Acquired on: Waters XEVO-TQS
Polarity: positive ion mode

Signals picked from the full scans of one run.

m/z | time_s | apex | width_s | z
147.001 | 417 | 1.3e8 | 167 | -
565.749 | 417 | 1.3e8 | 6 | -
565.685 | 417 | 1.3e8 | 6 | -
565.557 | 417 | 1.3e8 | 6 | -
565.493 | 417 | 1.3e8 | 6 | -
565.237 | 417 | 1.3e8 | 6 | -
565.045 | 417 | 1.3e8 | 6 | -
146.937 | 417 | 1.3e8 | 167 | -
587.708 | 417 | 1.3e8 | 10 | -
587.644 | 417 | 1.3e8 | 10 | -
587.580 | 417 | 1.3e8 | 8 | -
587.452 | 417 | 1.3e8 | 10 | -
587.388 | 417 | 1.3e8 | 8 | -
587.324 | 417 | 1.3e8 | 10 | -
587.260 | 417 | 1.3e8 | 10 | -
543.597 | 417 | 1.3e8 | 8 | -
543.661 | 417 | 1.3e8 | 8 | -
543.725 | 417 | 1.3e8 | 6 | -
543.853 | 417 | 1.3e8 | 6 | -
542.957 | 417 | 1.3e8 | 8 | -
543.021 | 417 | 1.3e8 | 8 | -
543.085 | 417 | 1.3e8 | 6 | -
543.149 | 417 | 1.3e8 | 6 | -
543.213 | 417 | 1.3e8 | 6 | -
543.277 | 417 | 1.3e8 | 8 | -
543.341 | 417 | 1.3e8 | 8 | -
543.405 | 417 | 1.3e8 | 8 | -
543.469 | 417 | 1.3e8 | 8 | -
543.533 | 417 | 1.3e8 | 8 | -
543.789 | 417 | 1.3e8 | 8 | -
521.894 | 417 | 1.3e8 | 10 | -
521.830 | 417 | 1.3e8 | 8 | -
521.061 | 417 | 1.3e8 | 10 | -
543.917 | 417 | 1.3e8 | 6 | -
544.045 | 417 | 1.3e8 | 10 | -
521.958 | 417 | 1.3e8 | 8 | -
520.997 | 417 | 1.3e8 | 8 | -
520.933 | 417 | 1.3e8 | 6 | -
542.893 | 417 | 1.3e8 | 10 | -
520.869 | 417 | 1.2e8 | 10 | -
542.829 | 417 | 1.2e8 | 10 | -
499.101 | 419 | 1.3e8 | 8 | -
499.230 | 419 | 1.3e8 | 8 | -
499.294 | 419 | 1.3e8 | 8 | -
499.358 | 419 | 1.3e8 | 8 | -
499.422 | 419 | 1.3e8 | 8 | -
499.486 | 419 | 1.3e8 | 8 | -
499.550 | 419 | 1.3e8 | 8 | -
499.614 | 419 | 1.3e8 | 8 | -
499.678 | 419 | 1.3e8 | 8 | -
147.130 | 419 | 1.3e8 | 165 | -
147.065 | 419 | 1.3e8 | 31 | -
803.902 | 419 | 1.3e8 | 8 | -
849.098 | 419 | 1.3e8 | 8 | -
849.034 | 419 | 1.3e8 | 8 | -
848.970 | 419 | 1.3e8 | 8 | -
848.906 | 419 | 1.3e8 | 8 | -
848.842 | 419 | 1.3e8 | 8 | -
848.778 | 419 | 1.3e8 | 8 | -
848.714 | 419 | 1.3e8 | 8 | -
848.458 | 419 | 1.3e8 | 14 | -
848.010 | 419 | 1.3e8 | 8 | -
849.610 | 419 | 1.3e8 | 8 | -
849.546 | 419 | 1.3e8 | 8 | -
849.482 | 419 | 1.3e8 | 8 | -
849.418 | 419 | 1.3e8 | 8 | -
849.354 | 419 | 1.3e8 | 8 | -
849.290 | 419 | 1.3e8 | 8 | -
849.226 | 419 | 1.3e8 | 8 | -
849.162 | 419 | 1.3e8 | 8 | -
805.246 | 419 | 1.3e8 | 8 | -
805.182 | 419 | 1.3e8 | 8 | -
805.118 | 419 | 1.3e8 | 8 | -
805.054 | 419 | 1.3e8 | 8 | -
804.990 | 419 | 1.3e8 | 8 | -
804.926 | 419 | 1.3e8 | 8 | -
804.862 | 419 | 1.3e8 | 8 | -
804.798 | 419 | 1.3e8 | 8 | -
804.734 | 419 | 1.3e8 | 8 | -
804.670 | 419 | 1.3e8 | 10 | -
804.030 | 419 | 1.3e8 | 10 | -
805.310 | 419 | 1.3e8 | 8 | -
805.694 | 419 | 1.3e8 | 8 | -
805.630 | 419 | 1.3e8 | 8 | -
805.566 | 419 | 1.3e8 | 8 | -
805.502 | 419 | 1.3e8 | 8 | -
805.438 | 419 | 1.3e8 | 8 | -
805.374 | 419 | 1.3e8 | 8 | -
849.674 | 419 | 1.3e8 | 8 | -
499.742 | 419 | 1.3e8 | 10 | -
499.166 | 419 | 1.3e8 | 8 | -
499.806 | 419 | 1.3e8 | 10 | -
499.037 | 419 | 1.3e8 | 8 | -
847.946 | 419 | 1.3e8 | 8 | -
498.973 | 419 | 1.3e8 | 10 | -
849.738 | 419 | 1.3e8 | 8 | -
499.934 | 419 | 1.3e8 | 10 | -
498.909 | 419 | 1.3e8 | 12 | -
849.802 | 419 | 1.2e8 | 8 | -
627.849 | 421 | 1.3e8 | 6 | -
673.559 | 421 | 1.3e8 | 6 | -
673.495 | 421 | 1.3e8 | 6 | -
671.831 | 421 | 1.3e8 | 6 | -
146.681 | 421 | 1.3e8 | 29 | -
584.699 | 421 | 1.3e8 | 6 | -
584.635 | 421 | 1.3e8 | 6 | -
540.076 | 421 | 1.3e8 | 6 | -
540.140 | 421 | 1.3e8 | 6 | -
540.204 | 421 | 1.3e8 | 6 | -
540.268 | 421 | 1.3e8 | 6 | -
540.332 | 421 | 1.3e8 | 6 | -
583.867 | 421 | 1.3e8 | 6 | -
540.396 | 421 | 1.3e8 | 6 | -
540.460 | 421 | 1.3e8 | 6 | -
803.966 | 421 | 1.3e8 | 8 | -
761.201 | 421 | 1.3e8 | 8 | -
761.137 | 421 | 1.3e8 | 8 | -
761.073 | 421 | 1.3e8 | 8 | -
761.009 | 421 | 1.3e8 | 8 | -
760.945 | 421 | 1.3e8 | 8 | -
760.881 | 421 | 1.3e8 | 8 | -
760.817 | 421 | 1.3e8 | 8 | -
760.753 | 421 | 1.3e8 | 8 | -
760.689 | 421 | 1.3e8 | 10 | -
760.625 | 421 | 1.3e8 | 10 | -
760.561 | 421 | 1.3e8 | 10 | -
760.497 | 421 | 1.3e8 | 12 | -
760.433 | 421 | 1.3e8 | 12 | -
760.369 | 421 | 1.3e8 | 12 | -
760.305 | 421 | 1.3e8 | 12 | -
761.265 | 421 | 1.3e8 | 8 | -
761.329 | 421 | 1.3e8 | 8 | -
761.585 | 421 | 1.3e8 | 8 | -
761.522 | 421 | 1.3e8 | 8 | -
761.393 | 421 | 1.3e8 | 8 | -
761.457 | 421 | 1.3e8 | 8 | -
760.241 | 421 | 1.3e8 | 12 | -
804.094 | 421 | 1.3e8 | 10 | -
717.733 | 421 | 1.3e8 | 6 | -
717.669 | 421 | 1.3e8 | 6 | -
716.260 | 421 | 1.3e8 | 12 | -
716.196 | 421 | 1.3e8 | 12 | -
760.177 | 421 | 1.3e8 | 12 | -
760.049 | 421 | 1.3e8 | 10 | -
759.921 | 421 | 1.3e8 | 8 | -
760.113 | 421 | 1.3e8 | 10 | -
759.985 | 421 | 1.3e8 | 10 | -
584.891 | 421 | 1.3e8 | 6 | -
805.758 | 421 | 1.3e8 | 8 | -
759.857 | 421 | 1.3e8 | 8 | -
146.809 | 423 | 1.3e8 | 167 | -
146.745 | 423 | 1.3e8 | 167 | -
146.617 | 423 | 1.3e8 | 29 | -
146.873 | 423 | 1.3e8 | 167 | -
359.398 | 423 | 1.3e8 | 169 | -
147.194 | 425 | 1.3e8 | 29 | -
146.553 | 425 | 1.3e8 | 27 | -
146.489 | 425 | 1.3e8 | 27 | -
144.440 | 425 | 1.3e8 | 167 | -
146.425 | 425 | 1.2e8 | 24 | -
361.319 | 427 | 1.3e8 | 169 | -
678.297 | 433 | 1.3e8 | 8 | -
678.361 | 433 | 1.3e8 | 8 | -
678.425 | 433 | 1.3e8 | 8 | -
359.462 | 433 | 1.3e8 | 165 | -
358.438 | 433 | 1.3e8 | 169 | -
634.635 | 435 | 1.3e8 | 8 | -
634.571 | 435 | 1.3e8 | 8 | -
634.507 | 435 | 1.3e8 | 8 | -
634.443 | 435 | 1.3e8 | 8 | -
634.379 | 435 | 1.3e8 | 8 | -
634.315 | 435 | 1.3e8 | 8 | -
634.251 | 435 | 1.3e8 | 8 | -
634.187 | 435 | 1.3e8 | 8 | -
501.983 | 435 | 1.3e8 | 8 | -
502.047 | 435 | 1.3e8 | 8 | -
502.111 | 435 | 1.3e8 | 8 | -
502.175 | 435 | 1.3e8 | 8 | -
502.239 | 435 | 1.3e8 | 8 | -
502.303 | 435 | 1.3e8 | 8 | -
502.367 | 435 | 1.3e8 | 8 | -
502.431 | 435 | 1.3e8 | 8 | -
502.495 | 435 | 1.3e8 | 8 | -
502.559 | 435 | 1.3e8 | 8 | -
502.623 | 435 | 1.3e8 | 8 | -
569.974 | 435 | 1.3e8 | 8 | -
546.094 | 435 | 1.3e8 | 8 | -
546.158 | 435 | 1.3e8 | 6 | -
546.222 | 435 | 1.3e8 | 8 | -
546.286 | 435 | 1.3e8 | 8 | -
546.350 | 435 | 1.3e8 | 8 | -
546.414 | 435 | 1.3e8 | 8 | -
546.478 | 435 | 1.3e8 | 8 | -
546.542 | 435 | 1.3e8 | 8 | -
546.606 | 435 | 1.3e8 | 8 | -
569.910 | 435 | 1.3e8 | 8 | -
590.461 | 435 | 1.3e8 | 8 | -
590.397 | 435 | 1.3e8 | 8 | -
590.333 | 435 | 1.3e8 | 8 | -
590.269 | 435 | 1.3e8 | 8 | -
